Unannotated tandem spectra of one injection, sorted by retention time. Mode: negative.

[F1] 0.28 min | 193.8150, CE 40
Ion m/z: 158.8459 160.8413 193.8156
Rel. Int.: 10 100 4

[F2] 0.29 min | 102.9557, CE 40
Ion m/z: 50.2621 74.9925 80.0724
Rel. Int.: 100 97 90

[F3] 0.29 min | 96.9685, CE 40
Ion m/z: 78.9579 79.9564
Rel. Int.: 100 37

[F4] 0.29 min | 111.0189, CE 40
Ion m/z: 68.8179 111.0187
Rel. Int.: 16 100

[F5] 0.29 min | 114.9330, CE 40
Ion m/z: 97.9302 99.9247 114.9330
Rel. Int.: 6 100 30

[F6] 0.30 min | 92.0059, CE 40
Ion m/z: 53.2940 80.1458 87.5826
Rel. Int.: 64 100 70

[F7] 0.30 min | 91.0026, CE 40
Ion m/z: 53.5526 68.2854 77.9723
Rel. Int.: 100 76 95

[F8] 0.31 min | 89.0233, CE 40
Ion m/z: 71.0128 87.0079 89.0233
Rel. Int.: 2 2 100

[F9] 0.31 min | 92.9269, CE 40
Ion m/z: 78.1195 92.9275
Rel. Int.: 15 100

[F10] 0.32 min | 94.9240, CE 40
Ion m/z: 78.9580 79.9562 94.9239
Rel. Int.: 100 29 17

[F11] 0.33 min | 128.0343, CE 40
Ion m/z: 56.8814 93.3457 128.0343
Rel. Int.: 21 20 100

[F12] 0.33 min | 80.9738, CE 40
Ion m/z: 80.9158
Rel. Int.: 100

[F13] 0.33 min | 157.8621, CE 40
Ion m/z: 61.9870 70.9978 86.9927 100.9321 102.9876 114.9877 115.9197 122.8927 125.8723 127.8683 130.9826 131.0176 131.9841 157.8620
Rel. Int.: 3 11 18 4 30 17 3 3 9 5 100 2 5 14

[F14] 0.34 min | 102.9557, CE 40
Ion m/z: 60.0080 60.6526 73.5992 79.1481 97.3354 99.0068
Rel. Int.: 95 98 100 93 98 90

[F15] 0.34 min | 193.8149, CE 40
Ion m/z: 158.8458 160.8413 193.8150
Rel. Int.: 10 100 5

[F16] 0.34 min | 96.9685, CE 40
Ion m/z: 78.9580 79.9563
Rel. Int.: 100 34

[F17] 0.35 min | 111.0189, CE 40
Ion m/z: 57.4695 88.7670 100.0062 107.4437 111.0189
Rel. Int.: 15 15 16 18 100

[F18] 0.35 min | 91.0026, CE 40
Ion m/z: 54.8030 69.5123
Rel. Int.: 100 92

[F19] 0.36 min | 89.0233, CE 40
Ion m/z: 71.0126 87.0076 89.0233
Rel. Int.: 2 2 100

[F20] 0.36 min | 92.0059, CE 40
Ion m/z: 55.3289 80.1581
Rel. Int.: 78 100

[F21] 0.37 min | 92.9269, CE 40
Ion m/z: 58.0174 80.1407 92.9274
Rel. Int.: 17 26 100

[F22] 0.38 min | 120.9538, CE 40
Ion m/z: 92.9591 94.0293 94.9556 120.9526
Rel. Int.: 100 33 44 21

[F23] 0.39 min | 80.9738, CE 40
Ion m/z: 60.3243
Rel. Int.: 100

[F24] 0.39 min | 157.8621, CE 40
Ion m/z: 70.9977 86.9927 102.9876 114.9876 125.8722 130.9827 131.9839 157.8622
Rel. Int.: 10 18 32 18 3 100 7 5

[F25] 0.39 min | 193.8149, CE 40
Ion m/z: 158.8457 160.8412 193.8149
Rel. Int.: 11 100 4

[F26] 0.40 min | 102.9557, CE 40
Ion m/z: 58.9978 74.9924 92.9586
Rel. Int.: 28 100 40

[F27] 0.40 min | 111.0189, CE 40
Ion m/z: 64.6559 111.0183
Rel. Int.: 27 100

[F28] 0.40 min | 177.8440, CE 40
Ion m/z: 61.9874 76.9585 77.9079 134.8742 134.9874 141.8676 143.8645 177.8456
Rel. Int.: 33 8 11 82 48 100 26 18

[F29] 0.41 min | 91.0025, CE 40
Ion m/z: 67.6694
Rel. Int.: 100

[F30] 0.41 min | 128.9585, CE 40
Ion m/z: 59.1609 61.9873 86.9926 102.9877
Rel. Int.: 6 36 16 100

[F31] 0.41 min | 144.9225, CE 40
Ion m/z: 59.0391 80.0687 115.9197
Rel. Int.: 86 75 100

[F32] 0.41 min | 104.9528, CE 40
Ion m/z: 74.0326 92.9594
Rel. Int.: 100 97

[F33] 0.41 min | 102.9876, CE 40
Ion m/z: 53.3083 69.3670 74.9597 74.9925 76.9907 82.1345
Rel. Int.: 27 28 28 100 32 24

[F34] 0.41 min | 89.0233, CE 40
Ion m/z: 63.7171 68.6103 71.0126 87.0079 89.0233
Rel. Int.: 1 1 2 2 100

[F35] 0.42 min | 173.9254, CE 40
Ion m/z: 50.5771 55.6360 64.3152 116.9277 131.0812 146.9613 168.5842
Rel. Int.: 30 29 30 47 100 53 28

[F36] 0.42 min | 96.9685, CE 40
Ion m/z: 78.9580 96.9687
Rel. Int.: 100 19

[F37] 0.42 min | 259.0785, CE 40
Ion m/z: 61.0329 78.9579 95.9925 96.9685 111.9886 138.9788 139.9835 145.0981 157.9935 158.9944 165.1866 168.9895 199.0009 211.0589 214.0574 231.0839 232.0854 233.0853 259.0799
Rel. Int.: 2 100 3 76 5 3 6 15 16 3 2 3 4 5 7 25 5 3 40

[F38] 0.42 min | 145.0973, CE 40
Ion m/z: 78.9572 132.1199 145.0972
Rel. Int.: 4 2 100

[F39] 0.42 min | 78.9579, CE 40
Ion m/z: 78.9580 78.9792
Rel. Int.: 100 1

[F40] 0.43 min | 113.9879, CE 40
Ion m/z: 99.9248 102.9879
Rel. Int.: 56 100

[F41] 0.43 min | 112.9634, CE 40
Ion m/z: 84.9901
Rel. Int.: 100

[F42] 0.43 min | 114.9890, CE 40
Ion m/z: 59.4114 99.9248
Rel. Int.: 12 100

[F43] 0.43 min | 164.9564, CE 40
Ion m/z: 78.9580 96.9686
Rel. Int.: 37 100

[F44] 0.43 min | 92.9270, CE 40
Ion m/z: 92.9269 93.0451
Rel. Int.: 100 3

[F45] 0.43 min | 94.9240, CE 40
Ion m/z: 78.9580 94.9240
Rel. Int.: 100 3

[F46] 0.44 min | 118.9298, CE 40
Ion m/z: 61.9873 63.3788 90.8558 92.9590
Rel. Int.: 100 47 50 50

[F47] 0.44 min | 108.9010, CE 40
Ion m/z: 80.0367 80.7221 102.0345 105.4244 108.9009
Rel. Int.: 11 8 9 10 100

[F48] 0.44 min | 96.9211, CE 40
Ion m/z: 78.9580
Rel. Int.: 100

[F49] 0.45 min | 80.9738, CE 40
Ion m/z: 80.9157 80.9620 81.0450
Rel. Int.: 13 100 20

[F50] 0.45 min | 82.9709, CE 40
Ion m/z: 53.9898 66.2148
Rel. Int.: 100 94

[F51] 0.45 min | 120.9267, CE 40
Ion m/z: 78.9577 89.9412 94.0287
Rel. Int.: 73 52 100

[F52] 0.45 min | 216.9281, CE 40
Ion m/z: 78.9579 92.9268 96.9211 96.9685 102.9550 148.9487 168.0423 198.9171
Rel. Int.: 75 28 7 100 2 3 30 14

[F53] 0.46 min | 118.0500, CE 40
Ion m/z: 61.9871 72.0079 74.0236 75.0271 118.0501
Rel. Int.: 5 47 100 3 31

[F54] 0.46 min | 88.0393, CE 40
Ion m/z: 60.3453 71.0126 76.5510 88.0394
Rel. Int.: 5 5 3 100

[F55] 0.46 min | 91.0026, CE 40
Ion m/z: 90.2818
Rel. Int.: 100

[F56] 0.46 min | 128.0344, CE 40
Ion m/z: 59.9278 128.0342
Rel. Int.: 2 100

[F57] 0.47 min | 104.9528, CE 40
Ion m/z: 72.0079 74.0237 75.0267
Rel. Int.: 42 100 64

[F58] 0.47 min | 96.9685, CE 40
Ion m/z: 78.9579 96.9688
Rel. Int.: 100 21

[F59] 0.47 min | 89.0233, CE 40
Ion m/z: 71.0122 89.0233
Rel. Int.: 2 100

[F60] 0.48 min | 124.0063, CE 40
Ion m/z: 79.9563 124.0064
Rel. Int.: 49 100

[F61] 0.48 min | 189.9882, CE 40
Ion m/z: 71.0122 74.0231 78.9578 88.0391 97.0390 104.0339 113.0345 114.0181 115.0021 118.0501 131.0453 132.0291 133.0321 154.0616 154.9144 161.0565
Rel. Int.: 3 6 3 27 2 2 7 7 10 4 35 100 6 16 12 11

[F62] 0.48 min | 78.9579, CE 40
Ion m/z: 78.9579
Rel. Int.: 100

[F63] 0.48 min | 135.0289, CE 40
Ion m/z: 75.0077 78.9579 96.9685 99.9246 135.0283
Rel. Int.: 78 100 30 80 59

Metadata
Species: Homo sapiens
Mass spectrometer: Thermo Orbitrap Exploris 120
Sample: method: negative ion mode, C18; material: whole blood; chromatography: Reversed phase; ACQUITY UPLC BEH C18 (100 x 2.1mm,1.7um)
Dataset: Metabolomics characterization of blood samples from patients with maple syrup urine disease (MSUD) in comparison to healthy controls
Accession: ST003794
